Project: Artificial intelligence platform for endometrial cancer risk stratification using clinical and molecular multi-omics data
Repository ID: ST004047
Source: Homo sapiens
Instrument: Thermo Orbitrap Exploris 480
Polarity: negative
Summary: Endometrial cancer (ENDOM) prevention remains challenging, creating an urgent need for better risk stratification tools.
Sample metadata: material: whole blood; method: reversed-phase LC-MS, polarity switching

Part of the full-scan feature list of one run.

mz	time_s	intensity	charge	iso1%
527.286	325	1.5e6	1	25
533.237	325	1.2e6	1	29
269.151	326	4.4e6	1	13
405.177	326	2.8e6	1	17
209.079	327	5.0e6	1	11
439.161	327	2.2e6	1	23
125.097	327	1.4e6	-	-
213.015	327	1.2e6	-	-
341.071	327	1.0e6	1	26
245.139	327	6.4e5	-	-
213.113	327	7.2e5	-	-
165.092	327	6.8e5	-	-
314.557	328	7.7e5	-	-
122.033	329	3.4e6	-	-
225.077	329	1.6e6	1	15
223.028	329	9.8e5	-	-
447.206	329	8.1e5	1	22
146.966	329	4.6e6	-	-
629.118	329	8.3e5	1	33
651.100	329	6.0e5	1	29
183.005	330	1.8e6	1	9
314.055	331	3.1e6	1	10
462.177	331	2.7e6	1	25
449.109	331	8.4e5	1	22
94.925	331	7.2e5	-	-
439.070	331	7.0e5	1	23
637.084	331	6.0e5	-	-
294.113	331	4.8e6	2	31
307.048	331	3.9e6	2	30
143.108	331	2.0e6	1	12
445.208	331	1.1e6	1	32
138.020	331	1.0e6	-	-
615.102	331	6.7e5	1	27
96.960	332	1.3e6	-	-
145.087	332	1.2e6	-	-
155.071	332	1.1e6	-	-
229.018	332	7.7e5	-	-
173.118	332	6.7e5	-	-
172.106	332	5.9e5	-	-
291.083	333	3.1e6	-	-
433.114	333	1.7e6	1	22
313.065	333	7.1e5	-	-
255.087	333	7.0e5	-	-
365.125	333	2.1e6	1	22
194.046	333	1.9e6	1	9
380.665	334	3.7e6	2	40
203.129	334	1.3e6	-	-
331.130	334	1.3e6	1	21
453.176	334	1.1e6	1	24
329.114	334	9.7e5	1	22
226.018	334	8.4e5	-	-
311.104	334	7.2e5	-	-
267.114	334	6.1e5	-	-
437.150	335	3.7e6	1	26
531.221	335	3.4e6	1	30
232.995	335	1.9e6	1	11
561.231	335	1.5e6	1	30
174.002	335	1.2e6	-	-
621.253	335	1.1e6	1	27
597.208	335	9.5e5	1	30
445.190	335	8.7e5	1	27
431.229	335	1.2e6	-	-
615.246	335	1.0e6	1	35
217.108	335	6.8e5	-	-
451.137	336	2.3e6	-	-
470.147	336	1.0e6	1	18
389.091	337	3.2e6	1	20
462.177	337	2.1e6	1	27
116.972	337	1.3e6	-	-
387.026	337	1.2e6	-	-
607.274	337	1.1e6	1	40
467.172	337	9.7e5	1	20
214.145	337	3.6e6	1	14
192.049	337	3.0e6	1	14
283.119	337	2.3e6	1	18
126.996	337	1.7e6	-	-
289.102	337	1.1e6	-	-
415.094	337	9.5e5	1	18
333.091	337	7.4e5	-	-
171.103	338	6.2e6	-	-
422.182	338	1.7e6	1	23
395.163	338	1.3e6	1	25
301.181	338	1.0e6	1	24
419.208	338	6.0e5	1	36
199.098	339	6.5e6	1	11
221.079	339	1.4e6	-	-
245.013	339	1.1e6	-	-
407.139	339	7.4e5	1	25
453.126	339	6.3e5	1	29
383.153	339	4.0e6	1	20
479.229	339	2.4e6	1	27
515.286	340	3.7e6	1	28
126.996	340	2.6e6	-	-
494.193	340	1.3e6	1	30
313.119	340	1.0e6	1	18
128.993	340	8.5e5	-	-
89.024	341	6.8e6	-	-
119.050	341	3.3e6	1	7
185.001	341	3.0e6	1	9
130.066	341	2.8e6	1	10
